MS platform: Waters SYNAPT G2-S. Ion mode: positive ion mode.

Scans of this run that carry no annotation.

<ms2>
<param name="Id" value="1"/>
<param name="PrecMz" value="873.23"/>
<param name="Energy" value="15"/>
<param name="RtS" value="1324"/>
<m_z>366.54 340.03 423.01 527.51 338.03 607.46 613.04 555.50 418.53 751.18 555.02 873.24 556.73 336.04 97.27 419.53 859.97 391.04</m_z>
<rel>1.00 0.81 0.75 0.70 0.65 0.63 0.58 0.57 0.54 0.45 0.39 0.38 0.36 0.34 0.33 0.33 0.33 0.31</rel>
</ms2>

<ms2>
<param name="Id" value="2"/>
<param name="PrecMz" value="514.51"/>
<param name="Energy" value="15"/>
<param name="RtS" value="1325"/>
<m_z>514.51 422.45 82.37 423.46 240.26 256.59 241.27 459.41 318.09 145.98 311.57 453.51 75.55 512.43 467.94 115.08 269.84 310.22</m_z>
<rel>1.00 0.69 0.36 0.36 0.28 0.24 0.23 0.22 0.20 0.20 0.19 0.19 0.18 0.17 0.17 0.16 0.16 0.16</rel>
</ms2>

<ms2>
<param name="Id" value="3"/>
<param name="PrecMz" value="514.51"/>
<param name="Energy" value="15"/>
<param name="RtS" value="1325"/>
<m_z>422.46 514.52 422.45 240.26 514.50 240.27 387.07 328.66 58.07 508.54 241.27 408.29 194.84 341.50 426.99 180.15 240.71 478.98</m_z>
<rel>1.00 0.98 0.60 0.50 0.43 0.21 0.19 0.18 0.17 0.14 0.13 0.13 0.12 0.11 0.11 0.11 0.11 0.09</rel>
</ms2>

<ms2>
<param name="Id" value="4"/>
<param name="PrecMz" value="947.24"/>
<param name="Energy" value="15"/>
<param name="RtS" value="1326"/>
<m_z>182.28 380.12 817.79 854.77 370.32 340.97 661.66 319.57 798.80 598.45 56.65 785.88 133.65 791.50 123.51 140.26 763.90 908.80</m_z>
<rel>1.00 1.00 0.97 0.97 0.91 0.91 0.87 0.86 0.86 0.85 0.82 0.82 0.81 0.79 0.76 0.74 0.74 0.73</rel>
</ms2>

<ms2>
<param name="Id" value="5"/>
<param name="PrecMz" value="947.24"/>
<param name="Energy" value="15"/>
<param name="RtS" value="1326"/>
<m_z>462.23 177.05 448.35 313.57 726.97 454.36 506.78 706.02 98.69 605.64 832.88 490.82 884.28 442.16 766.62 796.78 569.83 655.12</m_z>
<rel>1.00 0.99 0.84 0.79 0.72 0.71 0.71 0.69 0.68 0.68 0.68 0.64 0.63 0.59 0.59 0.59 0.58 0.57</rel>
</ms2>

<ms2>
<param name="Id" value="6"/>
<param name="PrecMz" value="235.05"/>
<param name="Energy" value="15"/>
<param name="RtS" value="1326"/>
<m_z>59.12 171.64 61.61 89.33 95.07 147.92 67.86 72.76 53.13 68.17 102.21 101.99 122.37 205.84 105.58 94.57 203.65 124.25</m_z>
<rel>1.00 0.96 0.81 0.76 0.75 0.75 0.71 0.71 0.68 0.67 0.64 0.62 0.62 0.59 0.59 0.57 0.57 0.56</rel>
</ms2>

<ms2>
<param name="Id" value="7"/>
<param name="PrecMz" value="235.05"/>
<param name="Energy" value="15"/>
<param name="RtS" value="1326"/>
<m_z>190.03 168.77 60.01 65.14 145.46 90.53 110.28 157.69 114.43 105.34 156.96 186.81 235.05 60.02 121.70 206.93</m_z>
<rel>1.00 0.78 0.73 0.64 0.64 0.62 0.60 0.57 0.56 0.49 0.44 0.44 0.36 0.33 0.33 0.33</rel>
</ms2>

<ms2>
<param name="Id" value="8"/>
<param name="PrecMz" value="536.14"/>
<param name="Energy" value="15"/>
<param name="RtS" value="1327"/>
<m_z>281.04 147.06 283.04 282.04 326.95 207.03 327.96 93.76 282.04 140.13 341.01 98.44 416.02 148.06 98.21 212.51 437.30 157.75</m_z>
<rel>1.00 0.38 0.36 0.35 0.33 0.25 0.21 0.18 0.16 0.14 0.14 0.13 0.13 0.12 0.12 0.12 0.12 0.12</rel>
</ms2>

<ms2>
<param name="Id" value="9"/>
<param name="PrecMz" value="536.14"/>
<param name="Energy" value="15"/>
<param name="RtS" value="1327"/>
<m_z>281.04 282.04 147.06 415.02 326.96 73.05 327.96 283.04 282.05 265.01 207.02 326.95 57.04 283.05 513.64 148.06 223.06 520.08</m_z>
<rel>1.00 0.26 0.24 0.19 0.13 0.12 0.10 0.10 0.09 0.09 0.08 0.07 0.06 0.06 0.06 0.05 0.05 0.05</rel>
</ms2>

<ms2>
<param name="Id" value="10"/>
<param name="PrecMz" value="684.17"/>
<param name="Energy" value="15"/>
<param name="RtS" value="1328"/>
<m_z>341.00 429.07 355.06 221.08 430.08 207.03 684.17 342.01 281.04 400.97 324.97 147.06 431.07 266.99 266.99 73.05 356.06 343.00</m_z>
<rel>1.00 0.61 0.35 0.29 0.27 0.26 0.25 0.23 0.22 0.15 0.15 0.14 0.14 0.13 0.12 0.12 0.09 0.08</rel>
</ms2>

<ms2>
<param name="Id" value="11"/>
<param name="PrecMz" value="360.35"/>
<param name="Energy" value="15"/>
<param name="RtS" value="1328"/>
<m_z>360.35 360.34 268.29 91.05 269.30 333.38 52.88 350.99 347.33 350.87 347.07 86.31 255.35 237.98 269.29 244.31 293.52 71.47</m_z>
<rel>1.00 0.37 0.28 0.17 0.11 0.09 0.08 0.06 0.05 0.04 0.04 0.04 0.04 0.03 0.03 0.03 0.03 0.03</rel>
</ms2>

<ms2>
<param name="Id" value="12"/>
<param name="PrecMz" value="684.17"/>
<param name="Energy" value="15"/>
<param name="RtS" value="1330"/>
<m_z>341.01 429.07 221.08 207.03 355.06 684.17 266.99 147.06 342.01 431.07 281.04 342.00 343.00 430.07 356.06 149.04 400.97 357.06</m_z>
<rel>1.00 0.64 0.44 0.35 0.35 0.29 0.27 0.23 0.18 0.17 0.16 0.16 0.15 0.14 0.13 0.10 0.10 0.10</rel>
</ms2>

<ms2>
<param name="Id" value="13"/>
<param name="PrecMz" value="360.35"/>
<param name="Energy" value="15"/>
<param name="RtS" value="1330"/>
<m_z>360.35 268.29 91.05 268.29 269.29 92.06 270.30 298.40 279.13 92.05 335.34 165.06 67.88 271.26</m_z>
<rel>1.00 0.31 0.14 0.11 0.08 0.06 0.03 0.03 0.02 0.02 0.02 0.02 0.01 0.01</rel>
</ms2>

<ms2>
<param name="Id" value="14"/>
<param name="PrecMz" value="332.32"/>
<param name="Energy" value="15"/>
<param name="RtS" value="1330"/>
<m_z>332.32 240.26 91.05 241.26 138.95 76.04 58.07 156.96 190.98 226.84 162.98 257.42 74.94 156.99 58.61 117.72 187.94 266.03</m_z>
<rel>1.00 0.49 0.17 0.09 0.06 0.05 0.03 0.03 0.02 0.02 0.02 0.02 0.02 0.02 0.02 0.02 0.02 0.02</rel>
</ms2>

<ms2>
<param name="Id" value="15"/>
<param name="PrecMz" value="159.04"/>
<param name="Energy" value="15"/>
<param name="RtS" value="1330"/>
<m_z>111.85 117.00 59.71 85.96 80.95 124.34 91.08 79.98 138.14 155.79 103.02</m_z>
<rel>1.00 0.79 0.62 0.55 0.40 0.38 0.36 0.28 0.28 0.28 0.26</rel>
</ms2>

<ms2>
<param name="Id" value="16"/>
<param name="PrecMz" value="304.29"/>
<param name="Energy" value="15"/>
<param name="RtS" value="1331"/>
<m_z>304.29 91.05 212.23 212.24 260.05 241.03 143.91 213.24 183.10 208.57 294.50 147.06 172.15 138.95 206.28 141.88 108.57 302.36</m_z>
<rel>1.00 0.59 0.32 0.26 0.19 0.18 0.14 0.14 0.14 0.12 0.12 0.11 0.10 0.10 0.08 0.07 0.07 0.07</rel>
</ms2>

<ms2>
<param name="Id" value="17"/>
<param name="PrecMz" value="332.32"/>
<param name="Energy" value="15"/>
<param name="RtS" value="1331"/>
<m_z>332.32 240.26 91.05 241.26 241.27 138.95 261.05 190.98 159.05 162.98</m_z>
<rel>1.00 0.55 0.21 0.04 0.03 0.03 0.03 0.03 0.02 0.02</rel>
</ms2>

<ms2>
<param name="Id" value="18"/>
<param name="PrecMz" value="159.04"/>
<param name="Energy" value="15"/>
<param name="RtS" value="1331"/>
<m_z>113.00 131.01 82.04 85.01 87.05 63.07</m_z>
<rel>1.00 0.91 0.67 0.49 0.47 0.46</rel>
</ms2>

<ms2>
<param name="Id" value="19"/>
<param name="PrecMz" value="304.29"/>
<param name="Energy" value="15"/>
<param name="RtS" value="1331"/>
<m_z>304.29 212.23 213.24 91.05 100.02 109.10 124.60 228.41 244.11 192.99 295.29 66.17 138.95 265.56 288.23 93.93 93.25 266.99</m_z>
<rel>1.00 0.50 0.35 0.27 0.23 0.23 0.16 0.15 0.11 0.11 0.09 0.08 0.08 0.08 0.07 0.07 0.06 0.05</rel>
</ms2>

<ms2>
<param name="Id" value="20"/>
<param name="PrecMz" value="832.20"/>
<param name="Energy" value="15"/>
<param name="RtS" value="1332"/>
<m_z>355.06 221.08 281.04 341.01 356.06 832.20 357.06 207.03 266.99 282.04 503.08 513.75 354.24 94.23 400.97 404.42 266.99 766.62</m_z>
<rel>1.00 0.54 0.50 0.40 0.33 0.30 0.21 0.18 0.16 0.15 0.12 0.10 0.09 0.09 0.09 0.09 0.08 0.08</rel>
</ms2>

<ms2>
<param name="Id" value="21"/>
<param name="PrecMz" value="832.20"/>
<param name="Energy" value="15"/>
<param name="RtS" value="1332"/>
<m_z>355.06 221.08 281.04 266.99 832.20 356.06 357.06 207.03 342.00 246.37 326.96 429.06 690.45 283.04 222.08 282.05 147.06 358.05</m_z>
<rel>1.00 0.66 0.52 0.39 0.37 0.33 0.28 0.18 0.14 0.14 0.13 0.13 0.13 0.11 0.10 0.10 0.10 0.10</rel>
</ms2>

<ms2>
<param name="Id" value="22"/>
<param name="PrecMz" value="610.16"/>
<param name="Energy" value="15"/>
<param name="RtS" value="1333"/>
<m_z>355.06 266.99 221.08 281.04 400.97 415.02 356.05 147.06 356.06 267.99 282.04 326.95 610.16 282.04 267.98 357.06 73.05 207.02</m_z>
<rel>1.00 0.62 0.43 0.37 0.21 0.21 0.19 0.18 0.17 0.16 0.14 0.11 0.10 0.10 0.08 0.08 0.07 0.07</rel>
</ms2>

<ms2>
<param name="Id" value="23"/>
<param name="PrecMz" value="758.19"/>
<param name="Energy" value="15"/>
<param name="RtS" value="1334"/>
<m_z>281.04 341.00 221.08 282.04 758.19 266.99 147.06 429.07 503.08 326.95 355.06 207.02 416.02 342.00 415.02 73.05 343.00 283.05</m_z>
<rel>1.00 0.32 0.23 0.22 0.22 0.16 0.14 0.11 0.10 0.10 0.10 0.10 0.09 0.07 0.07 0.06 0.06 0.05</rel>
</ms2>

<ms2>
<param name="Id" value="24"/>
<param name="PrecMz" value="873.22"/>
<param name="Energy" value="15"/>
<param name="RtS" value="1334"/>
<m_z>446.03 476.43 312.54 793.53 820.21 571.62 672.16 551.04 566.68 541.53 175.71 231.43 497.03 746.13 636.59 331.20 684.78 555.02</m_z>
<rel>1.00 0.88 0.73 0.69 0.59 0.48 0.47 0.46 0.46 0.43 0.42 0.40 0.39 0.39 0.38 0.35 0.33 0.31</rel>
</ms2>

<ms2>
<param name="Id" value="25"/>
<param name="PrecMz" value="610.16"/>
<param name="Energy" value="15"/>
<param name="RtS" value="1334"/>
<m_z>355.06 266.99 356.06 221.08 281.04 357.05 267.99 400.97 282.04 147.06 610.16 326.96 73.05 415.02 250.96 283.04 207.03 401.97</m_z>
<rel>1.00 0.70 0.43 0.42 0.32 0.25 0.18 0.17 0.16 0.15 0.15 0.12 0.11 0.11 0.10 0.09 0.09 0.07</rel>
</ms2>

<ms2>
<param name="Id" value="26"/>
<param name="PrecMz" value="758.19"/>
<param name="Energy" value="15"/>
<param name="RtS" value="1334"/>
<m_z>281.04 341.01 758.19 221.08 355.06 207.03 415.02 282.04 429.07 147.06 326.95 503.09 342.01 343.00 505.08 283.04 430.07 504.09</m_z>
<rel>1.00 0.45 0.29 0.23 0.21 0.20 0.20 0.20 0.18 0.17 0.15 0.14 0.12 0.09 0.08 0.08 0.07 0.06</rel>
</ms2>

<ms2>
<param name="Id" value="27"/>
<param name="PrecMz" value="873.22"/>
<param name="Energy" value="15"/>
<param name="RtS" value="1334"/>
<m_z>339.51 536.86 527.53 442.16 501.53 694.41 312.54 363.54 366.53 555.03 543.42 631.97 359.94 666.26 260.12 266.83 356.06 603.50</m_z>
<rel>1.00 0.53 0.51 0.47 0.41 0.34 0.32 0.32 0.30 0.30 0.29 0.28 0.26 0.25 0.24 0.24 0.24 0.24</rel>
</ms2>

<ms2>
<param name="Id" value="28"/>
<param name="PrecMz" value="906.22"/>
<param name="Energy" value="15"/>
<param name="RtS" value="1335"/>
<m_z>355.06 429.07 341.00 221.08 281.04 356.06 341.01 147.06 342.00 266.99 906.23 207.03 429.08 906.21 77.45 400.97 641.15 867.04</m_z>
<rel>1.00 0.93 0.92 0.79 0.61 0.46 0.44 0.37 0.36 0.33 0.32 0.30 0.25 0.25 0.23 0.22 0.19 0.19</rel>
</ms2>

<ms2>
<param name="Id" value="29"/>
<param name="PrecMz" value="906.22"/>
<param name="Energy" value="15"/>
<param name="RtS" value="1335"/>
<m_z>341.01 429.07 281.04 355.06 356.06 207.03 430.07 266.99 906.21 147.06 221.08 221.08 431.07 906.23 343.00 282.04 357.05 222.08</m_z>
<rel>1.00 0.90 0.74 0.68 0.46 0.44 0.43 0.32 0.31 0.30 0.29 0.26 0.21 0.20 0.17 0.16 0.16 0.14</rel>
</ms2>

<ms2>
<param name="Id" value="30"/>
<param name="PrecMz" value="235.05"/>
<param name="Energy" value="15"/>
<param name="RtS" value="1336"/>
<m_z>88.64 108.98 140.41 205.29 55.07 113.54 143.42 54.78 123.51 207.53 90.28 135.99 153.69 231.28 144.22 66.96 126.42 222.73</m_z>
<rel>1.00 0.76 0.66 0.65 0.65 0.63 0.63 0.62 0.61 0.61 0.60 0.58 0.57 0.57 0.56 0.55 0.55 0.55</rel>
</ms2>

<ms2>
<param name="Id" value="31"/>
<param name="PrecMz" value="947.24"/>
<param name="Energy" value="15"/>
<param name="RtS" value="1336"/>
<m_z>137.77 938.60 540.87 878.67 165.04 732.60 887.33 933.03 834.63 431.40 616.50 233.17 742.57 888.74 797.77 705.12 510.97 554.98</m_z>
<rel>1.00 0.79 0.77 0.71 0.67 0.65 0.62 0.60 0.58 0.56 0.56 0.54 0.53 0.51 0.49 0.48 0.47 0.47</rel>
</ms2>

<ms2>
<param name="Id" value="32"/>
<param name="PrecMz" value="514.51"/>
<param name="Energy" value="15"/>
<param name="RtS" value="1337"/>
<m_z>514.51 422.45 240.26 511.87 410.32 434.64 227.25 423.45 91.05 433.21 456.11 212.23 502.53 503.03 155.00 371.25 426.38 479.31</m_z>
<rel>1.00 0.53 0.24 0.13 0.12 0.10 0.09 0.09 0.07 0.07 0.07 0.06 0.06 0.05 0.04 0.04 0.04 0.04</rel>
</ms2>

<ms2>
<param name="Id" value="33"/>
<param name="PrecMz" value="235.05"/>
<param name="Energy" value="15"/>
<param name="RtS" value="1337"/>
<m_z>235.06 142.06 95.08 133.58 103.00 123.09</m_z>
<rel>1.00 0.74 0.43 0.37 0.33 0.33</rel>
</ms2>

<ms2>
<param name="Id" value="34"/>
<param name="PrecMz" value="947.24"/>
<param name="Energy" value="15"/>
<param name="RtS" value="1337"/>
<m_z>748.44 780.33 405.24 784.33 937.79 549.48 857.09 270.30 537.03 254.03 272.16 871.74 453.79 236.06 425.55 507.78 649.29 137.61</m_z>
<rel>1.00 0.71 0.62 0.60 0.56 0.47 0.43 0.42 0.42 0.38 0.36 0.36 0.35 0.32 0.29 0.28 0.28 0.26</rel>
</ms2>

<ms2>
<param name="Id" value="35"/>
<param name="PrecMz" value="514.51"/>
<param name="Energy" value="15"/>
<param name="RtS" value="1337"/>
<m_z>514.51 422.45 240.26 91.06 213.87 241.62 226.25 423.45 464.52 423.46 241.27 423.23 112.47 422.43 294.75 514.48 282.30 496.19</m_z>
<rel>1.00 0.29 0.11 0.10 0.09 0.09 0.08 0.06 0.06 0.06 0.06 0.05 0.05 0.05 0.05 0.04 0.04 0.03</rel>
</ms2>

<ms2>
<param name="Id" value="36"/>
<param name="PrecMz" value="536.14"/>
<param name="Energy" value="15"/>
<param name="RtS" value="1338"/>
<m_z>281.04 147.07 265.01 326.95 282.04 503.09 61.91 283.04 282.04 118.94 417.02 221.08 87.69 147.06 61.68 274.09 224.09 437.07</m_z>
<rel>1.00 0.53 0.41 0.35 0.30 0.30 0.23 0.22 0.21 0.19 0.19 0.19 0.18 0.17 0.17 0.17 0.17 0.16</rel>
</ms2>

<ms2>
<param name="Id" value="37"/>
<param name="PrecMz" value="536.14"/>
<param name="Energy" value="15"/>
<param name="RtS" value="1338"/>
<m_z>281.04 326.95 147.06 282.04 341.00 265.01 149.04 415.02 221.08 526.21 327.96 265.01 504.09 207.02 210.32 187.53 207.35 474.67</m_z>
<rel>1.00 0.37 0.35 0.35 0.22 0.14 0.13 0.13 0.12 0.11 0.11 0.11 0.10 0.10 0.09 0.09 0.08 0.08</rel>
</ms2>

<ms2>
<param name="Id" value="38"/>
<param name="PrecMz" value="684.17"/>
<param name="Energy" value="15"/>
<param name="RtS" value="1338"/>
<m_z>341.01 429.07 355.06 430.07 221.08 684.17 342.00 266.99 431.07 207.03 281.04 222.08 400.97 221.08 343.00 282.04 147.06 207.03</m_z>
<rel>1.00 0.51 0.40 0.32 0.30 0.29 0.29 0.27 0.24 0.22 0.17 0.15 0.15 0.14 0.14 0.11 0.11 0.10</rel>
</ms2>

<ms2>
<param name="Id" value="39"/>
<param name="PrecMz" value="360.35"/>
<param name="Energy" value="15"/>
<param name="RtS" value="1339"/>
<m_z>360.35 268.29 91.05 229.48 269.29 316.06 268.30 100.41 319.46 227.15 303.79 323.71 285.14 184.09 302.01 219.61 182.95 242.17</m_z>
<rel>1.00 0.30 0.23 0.09 0.08 0.08 0.08 0.07 0.07 0.06 0.06 0.06 0.05 0.04 0.04 0.04 0.04 0.04</rel>
</ms2>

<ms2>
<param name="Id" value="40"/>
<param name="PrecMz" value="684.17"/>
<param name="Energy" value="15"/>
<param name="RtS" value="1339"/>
<m_z>341.01 429.07 221.08 342.01 207.03 430.08 356.06 684.17 281.04 355.06 266.99 343.00 73.05 324.97 343.01 400.97 267.99 147.06</m_z>
<rel>1.00 0.44 0.34 0.32 0.29 0.27 0.23 0.23 0.20 0.19 0.19 0.16 0.15 0.14 0.12 0.12 0.12 0.11</rel>
</ms2>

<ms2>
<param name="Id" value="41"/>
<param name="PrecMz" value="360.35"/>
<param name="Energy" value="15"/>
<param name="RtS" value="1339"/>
<m_z>360.35 268.29 91.05 269.30 155.56 87.33 319.02 87.07 242.10 360.60 192.07 360.66 325.98 360.28 360.33 244.94 210.56 319.58</m_z>
<rel>1.00 0.37 0.13 0.11 0.07 0.05 0.04 0.04 0.04 0.04 0.03 0.03 0.03 0.02 0.02 0.02 0.02 0.02</rel>
</ms2>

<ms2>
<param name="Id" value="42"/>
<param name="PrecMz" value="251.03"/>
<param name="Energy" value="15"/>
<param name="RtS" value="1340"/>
<m_z>215.73 183.93 195.19 65.47 181.46 171.29 125.67 120.80 122.53 81.75 137.08 229.97 171.07 87.65 103.41 168.95 74.96 89.50</m_z>
<rel>1.00 0.95 0.75 0.74 0.69 0.69 0.68 0.62 0.62 0.61 0.60 0.55 0.54 0.51 0.49 0.49 0.48 0.45</rel>
</ms2>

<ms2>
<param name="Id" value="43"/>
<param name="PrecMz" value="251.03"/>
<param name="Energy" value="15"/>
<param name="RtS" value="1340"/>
<m_z>156.96 168.21 109.95 103.29 216.34 51.74 130.50 81.32 230.46 87.73 161.37 73.07 109.67 136.42 202.09 129.87 159.23 99.30</m_z>
<rel>1.00 1.00 0.91 0.88 0.84 0.74 0.70 0.68 0.66 0.59 0.55 0.54 0.52 0.45 0.43 0.39 0.36 0.36</rel>
</ms2>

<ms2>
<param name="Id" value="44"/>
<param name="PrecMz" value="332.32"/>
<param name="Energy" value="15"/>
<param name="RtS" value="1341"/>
<m_z>332.32 240.26 91.05 241.26 323.19 92.06 162.98 213.25 158.42 138.95 79.95 122.95 274.44 58.02 93.28 151.48 309.53 142.70</m_z>
<rel>1.00 0.49 0.27 0.12 0.05 0.05 0.04 0.04 0.03 0.03 0.03 0.03 0.03 0.03 0.03 0.03 0.03 0.03</rel>
</ms2>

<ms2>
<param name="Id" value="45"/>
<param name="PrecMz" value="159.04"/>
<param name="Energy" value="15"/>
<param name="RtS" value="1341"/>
<m_z>61.75 88.15 62.99 157.34 75.54 84.62 155.95 109.31 156.37 116.99 138.99 115.01 117.00 145.03</m_z>
<rel>1.00 0.29 0.22 0.20 0.16 0.16 0.16 0.13 0.13 0.12 0.11 0.10 0.10 0.10</rel>
</ms2>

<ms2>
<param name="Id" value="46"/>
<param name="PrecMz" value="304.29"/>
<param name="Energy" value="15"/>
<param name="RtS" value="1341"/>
<m_z>212.23 304.29 91.05 175.15 212.74 237.02 67.05 185.20 191.07 246.81 270.85</m_z>
<rel>1.00 0.83 0.21 0.07 0.06 0.05 0.05 0.05 0.05 0.04 0.04</rel>
</ms2>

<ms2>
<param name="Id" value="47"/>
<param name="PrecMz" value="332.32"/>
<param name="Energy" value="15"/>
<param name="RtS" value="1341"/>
<m_z>332.32 240.26 91.05 241.26 138.95 122.96 219.01 92.06 261.06 242.27 322.25</m_z>
<rel>1.00 0.39 0.17 0.10 0.06 0.02 0.02 0.02 0.02 0.01 0.01</rel>
</ms2>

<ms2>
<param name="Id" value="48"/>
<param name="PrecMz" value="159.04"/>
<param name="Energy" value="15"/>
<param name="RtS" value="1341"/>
<m_z>128.02 127.02 100.14 118.07 103.02 77.17</m_z>
<rel>1.00 0.06 0.06 0.05 0.05 0.04</rel>
</ms2>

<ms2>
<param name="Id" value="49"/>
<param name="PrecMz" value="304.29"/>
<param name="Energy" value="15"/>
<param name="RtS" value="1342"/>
<m_z>304.29 212.23 170.98 212.71 213.23 256.02 213.27 163.86 243.87 91.05 253.94 190.98 236.25 244.33 92.38 159.04 289.17</m_z>
<rel>1.00 0.75 0.23 0.13 0.13 0.10 0.09 0.08 0.08 0.07 0.07 0.06 0.05 0.05 0.05 0.05 0.04</rel>
</ms2>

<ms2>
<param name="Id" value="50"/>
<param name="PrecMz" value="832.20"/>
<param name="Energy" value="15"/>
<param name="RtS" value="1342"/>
<m_z>355.06 281.04 221.08 832.20 356.05 147.06 282.04 266.99 503.09 207.03 341.01 356.06 357.07 357.05 400.97 433.65 400.96 416.02</m_z>
<rel>1.00 0.56 0.50 0.36 0.34 0.26 0.23 0.22 0.22 0.21 0.20 0.17 0.15 0.15 0.14 0.13 0.12 0.11</rel>
</ms2>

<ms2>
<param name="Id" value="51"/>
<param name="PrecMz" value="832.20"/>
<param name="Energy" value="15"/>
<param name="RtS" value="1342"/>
<m_z>355.06 281.04 147.06 832.20 356.06 266.99 221.08 282.04 357.06 207.03 341.01 429.07 326.96 342.01 73.05 221.08 416.03 785.58</m_z>
<rel>1.00 0.68 0.37 0.32 0.28 0.28 0.26 0.23 0.21 0.21 0.15 0.14 0.14 0.11 0.11 0.10 0.09 0.09</rel>
</ms2>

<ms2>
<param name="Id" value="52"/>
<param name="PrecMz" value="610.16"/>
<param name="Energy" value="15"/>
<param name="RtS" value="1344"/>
<m_z>355.06 281.04 266.99 221.08 356.06 267.99 357.06 281.05 326.96 207.02 400.97 147.06 401.97 88.63 414.95 265.01 267.98 610.16</m_z>
<rel>1.00 0.40 0.40 0.39 0.32 0.16 0.15 0.13 0.12 0.11 0.10 0.09 0.09 0.08 0.07 0.07 0.07 0.06</rel>
</ms2>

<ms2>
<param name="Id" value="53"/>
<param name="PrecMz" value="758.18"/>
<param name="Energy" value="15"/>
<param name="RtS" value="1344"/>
<m_z>281.04 341.01 282.04 221.08 147.06 758.19 326.95 503.08 283.04 415.02 207.03 355.06 429.07 342.01 149.04 343.00 222.07 429.07</m_z>
<rel>1.00 0.44 0.28 0.26 0.20 0.17 0.17 0.16 0.15 0.15 0.15 0.12 0.11 0.07 0.06 0.06 0.06 0.05</rel>
</ms2>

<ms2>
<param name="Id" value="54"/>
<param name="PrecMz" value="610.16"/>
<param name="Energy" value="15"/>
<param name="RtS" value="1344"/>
<m_z>355.06 266.99 221.08 356.06 281.04 357.05 400.97 267.99 268.99 326.96 147.06 282.04 610.16 207.03 401.97 400.98 73.05 250.96</m_z>
<rel>1.00 0.75 0.47 0.41 0.40 0.29 0.28 0.23 0.18 0.18 0.14 0.13 0.12 0.11 0.09 0.09 0.08 0.08</rel>
</ms2>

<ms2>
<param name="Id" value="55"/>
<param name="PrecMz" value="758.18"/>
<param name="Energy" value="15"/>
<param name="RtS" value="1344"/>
<m_z>281.04 341.00 342.01 758.19 221.08 341.01 283.04 207.03 282.04 147.06 415.02 416.02 356.06 326.95 429.07 355.05 73.05 503.09</m_z>
<rel>1.00 0.43 0.29 0.28 0.22 0.22 0.18 0.17 0.17 0.16 0.16 0.11 0.11 0.10 0.10 0.09 0.08 0.08</rel>
</ms2>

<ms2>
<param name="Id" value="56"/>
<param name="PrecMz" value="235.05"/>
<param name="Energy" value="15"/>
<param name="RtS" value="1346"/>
<m_z>139.74 204.81 78.82 115.15 101.91 73.78 138.05 151.33 152.91 205.77 108.18 68.44 56.27 98.24 99.15 102.41 140.22 91.16</m_z>
<rel>1.00 0.92 0.90 0.88 0.87 0.81 0.63 0.62 0.59 0.59 0.57 0.56 0.55 0.55 0.54 0.54 0.53 0.53</rel>
</ms2>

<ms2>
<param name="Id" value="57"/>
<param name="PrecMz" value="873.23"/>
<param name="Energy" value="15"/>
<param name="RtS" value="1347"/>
<m_z>812.32 433.41 614.84 648.81 846.56 246.57 447.03 858.53 444.37 194.69 798.37 312.54 500.82 779.98 168.94 544.96 676.91 474.31</m_z>
<rel>1.00 0.82 0.70 0.62 0.60 0.59 0.57 0.50 0.48 0.48 0.47 0.46 0.46 0.44 0.42 0.41 0.41 0.40</rel>
</ms2>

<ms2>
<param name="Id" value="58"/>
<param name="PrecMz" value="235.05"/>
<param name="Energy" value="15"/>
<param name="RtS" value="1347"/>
<m_z>72.19 207.26 102.75 160.33 202.70 139.95 173.08 235.06 144.08</m_z>
<rel>1.00 0.55 0.33 0.32 0.31 0.26 0.20 0.18 0.13</rel>
</ms2>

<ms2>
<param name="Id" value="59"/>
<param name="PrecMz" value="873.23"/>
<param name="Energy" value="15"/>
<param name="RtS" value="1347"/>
<m_z>447.04 475.53 476.13 310.54 529.04 338.10 363.76 447.51 797.57 339.03 447.09 340.03 354.17 373.05 348.48 449.03 93.47 502.50</m_z>
<rel>1.00 0.67 0.67 0.60 0.60 0.49 0.47 0.42 0.42 0.38 0.38 0.31 0.31 0.31 0.30 0.28 0.26 0.26</rel>
</ms2>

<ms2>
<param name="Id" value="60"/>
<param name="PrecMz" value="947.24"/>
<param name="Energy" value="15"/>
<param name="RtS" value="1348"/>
<m_z>669.85 93.92 398.67 553.86 80.73 297.58 116.20 844.75 114.68 783.25 133.44 882.89 341.20 837.29 847.32 246.98 504.99 464.64</m_z>
<rel>1.00 0.88 0.87 0.85 0.84 0.83 0.80 0.77 0.74 0.67 0.65 0.64 0.63 0.63 0.60 0.59 0.59 0.59</rel>
</ms2>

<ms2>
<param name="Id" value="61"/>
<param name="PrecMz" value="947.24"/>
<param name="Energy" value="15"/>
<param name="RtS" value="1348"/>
<m_z>483.11 854.06 486.28 525.22 861.02 805.61 829.85 712.12 800.86 413.03 646.28 713.54 477.01 189.13 624.20 810.47 932.66 772.37</m_z>
<rel>1.00 0.98 0.85 0.78 0.76 0.75 0.72 0.68 0.68 0.62 0.62 0.54 0.51 0.49 0.49 0.47 0.47 0.46</rel>
</ms2>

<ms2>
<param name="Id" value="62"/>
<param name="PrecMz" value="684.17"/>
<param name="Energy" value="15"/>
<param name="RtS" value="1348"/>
<m_z>341.01 429.07 355.06 221.08 207.03 430.07 342.01 684.17 281.04 431.07 266.99 356.06 147.06 343.01 400.97 324.97 222.08 406.37</m_z>
<rel>1.00 0.48 0.46 0.46 0.35 0.31 0.30 0.30 0.29 0.23 0.17 0.17 0.16 0.15 0.13 0.12 0.09 0.09</rel>
</ms2>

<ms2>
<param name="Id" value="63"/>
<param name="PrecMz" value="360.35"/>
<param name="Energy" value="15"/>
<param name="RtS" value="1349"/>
<m_z>360.35 91.05 268.29 269.29 268.30 291.10 119.08 167.54 334.33 101.24 294.51 310.21 220.13 345.72 355.81 136.10 356.58 334.66</m_z>
<rel>1.00 0.35 0.30 0.22 0.15 0.12 0.08 0.06 0.05 0.05 0.04 0.04 0.04 0.04 0.03 0.03 0.03 0.03</rel>
</ms2>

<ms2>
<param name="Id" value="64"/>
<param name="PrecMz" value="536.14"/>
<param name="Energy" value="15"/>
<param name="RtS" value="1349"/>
<m_z>281.04 326.95 282.04 415.02 147.06 221.08 300.21 283.04 207.03 282.04 327.95 265.01 504.09 249.98 341.01 416.02 266.01 325.40</m_z>
<rel>1.00 0.19 0.18 0.16 0.15 0.10 0.09 0.09 0.09 0.08 0.08 0.07 0.07 0.06 0.06 0.06 0.06 0.05</rel>
</ms2>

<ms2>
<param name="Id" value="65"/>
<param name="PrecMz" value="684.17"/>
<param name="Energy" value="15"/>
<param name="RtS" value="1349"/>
<m_z>341.01 429.07 355.06 430.07 342.01 281.04 266.99 221.08 207.03 147.06 356.05 684.17 343.01 400.97 222.08 324.98 73.05 431.07</m_z>
<rel>1.00 0.65 0.40 0.35 0.31 0.29 0.28 0.28 0.26 0.21 0.20 0.19 0.17 0.17 0.12 0.10 0.10 0.08</rel>
</ms2>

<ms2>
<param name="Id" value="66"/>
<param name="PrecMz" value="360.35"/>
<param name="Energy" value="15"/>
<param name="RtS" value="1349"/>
<m_z>360.35 268.29 301.47 91.05 269.29 340.14 134.09 342.17 208.35 92.06 113.30 268.79 244.11 169.13 293.26 360.33</m_z>
<rel>1.00 0.57 0.22 0.16 0.08 0.08 0.06 0.04 0.04 0.03 0.03 0.02 0.02 0.02 0.02 0.02</rel>
</ms2>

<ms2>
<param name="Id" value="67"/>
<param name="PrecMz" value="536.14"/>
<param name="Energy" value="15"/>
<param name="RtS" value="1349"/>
<m_z>281.04 282.04 265.01 207.03 147.06 326.95 417.02 505.09 283.04 221.08 148.07 73.05 299.05 283.03 149.04 283.70 326.96 327.96</m_z>
<rel>1.00 0.37 0.30 0.23 0.21 0.21 0.12 0.11 0.10 0.09 0.09 0.08 0.08 0.08 0.08 0.07 0.07 0.07</rel>
</ms2>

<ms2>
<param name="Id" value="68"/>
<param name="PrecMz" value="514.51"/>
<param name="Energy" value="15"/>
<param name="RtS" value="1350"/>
<m_z>368.42 422.46 514.51 514.52 423.46 121.52 106.93 240.26 69.72 96.51 51.80 166.51 252.43 103.81 474.64 113.88 258.64 65.86</m_z>
<rel>1.00 0.84 0.81 0.78 0.76 0.51 0.41 0.39 0.36 0.34 0.33 0.31 0.29 0.29 0.27 0.27 0.27 0.27</rel>
</ms2>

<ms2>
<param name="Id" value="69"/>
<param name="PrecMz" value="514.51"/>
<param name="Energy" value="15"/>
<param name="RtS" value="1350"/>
<m_z>514.51 422.46 240.26 411.58 423.46 466.98 309.87 499.69 241.26 291.81 362.55 423.47 157.47 184.42 339.57 462.97 447.77 283.31</m_z>
<rel>1.00 0.41 0.23 0.12 0.10 0.09 0.08 0.08 0.06 0.06 0.05 0.05 0.05 0.05 0.05 0.05 0.05 0.04</rel>
</ms2>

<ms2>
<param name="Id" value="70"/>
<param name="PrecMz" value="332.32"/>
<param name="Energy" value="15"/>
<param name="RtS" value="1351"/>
<m_z>332.32 240.26 91.05 138.95 241.26 172.33 234.29 60.05 152.85 92.06 83.87 156.96 132.62 156.87 197.75 159.94 181.95 159.04</m_z>
<rel>1.00 0.67 0.30 0.08 0.04 0.04 0.03 0.03 0.03 0.03 0.03 0.03 0.03 0.03 0.03 0.02 0.02 0.02</rel>
</ms2>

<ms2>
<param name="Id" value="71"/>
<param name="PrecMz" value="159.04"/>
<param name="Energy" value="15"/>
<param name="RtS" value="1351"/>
<m_z>111.02 159.09 138.40 115.02 147.76 130.22 64.66 99.35 157.09 87.03 117.00 138.37 107.10 127.27 145.50 117.00</m_z>
<rel>1.00 0.83 0.77 0.68 0.62 0.48 0.45 0.45 0.45 0.40 0.38 0.36 0.34 0.30 0.30 0.23</rel>
</ms2>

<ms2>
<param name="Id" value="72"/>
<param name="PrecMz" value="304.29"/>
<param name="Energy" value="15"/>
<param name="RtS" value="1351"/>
<m_z>304.29 91.05 212.23 53.45 92.05 144.71 237.02 62.85 54.70 183.02 272.95 58.06 291.09 212.67 157.76 178.07 63.14 180.67</m_z>
<rel>1.00 0.66 0.49 0.21 0.10 0.10 0.09 0.09 0.08 0.08 0.08 0.08 0.07 0.05 0.05 0.05 0.04 0.04</rel>
</ms2>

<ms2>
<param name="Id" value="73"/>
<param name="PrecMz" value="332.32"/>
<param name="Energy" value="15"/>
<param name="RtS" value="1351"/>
<m_z>332.32 240.26 91.05 241.27 138.95 156.96 122.95 162.99 194.97 261.05 179.77 142.36 292.96 179.91 137.98 58.07</m_z>
<rel>1.00 0.52 0.29 0.15 0.07 0.04 0.04 0.03 0.03 0.02 0.02 0.02 0.02 0.02 0.02 0.02</rel>
</ms2>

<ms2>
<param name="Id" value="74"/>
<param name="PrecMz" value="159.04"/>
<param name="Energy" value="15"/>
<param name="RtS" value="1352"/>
<m_z>117.00 141.03 159.04</m_z>
<rel>1.00 0.94 0.69</rel>
</ms2>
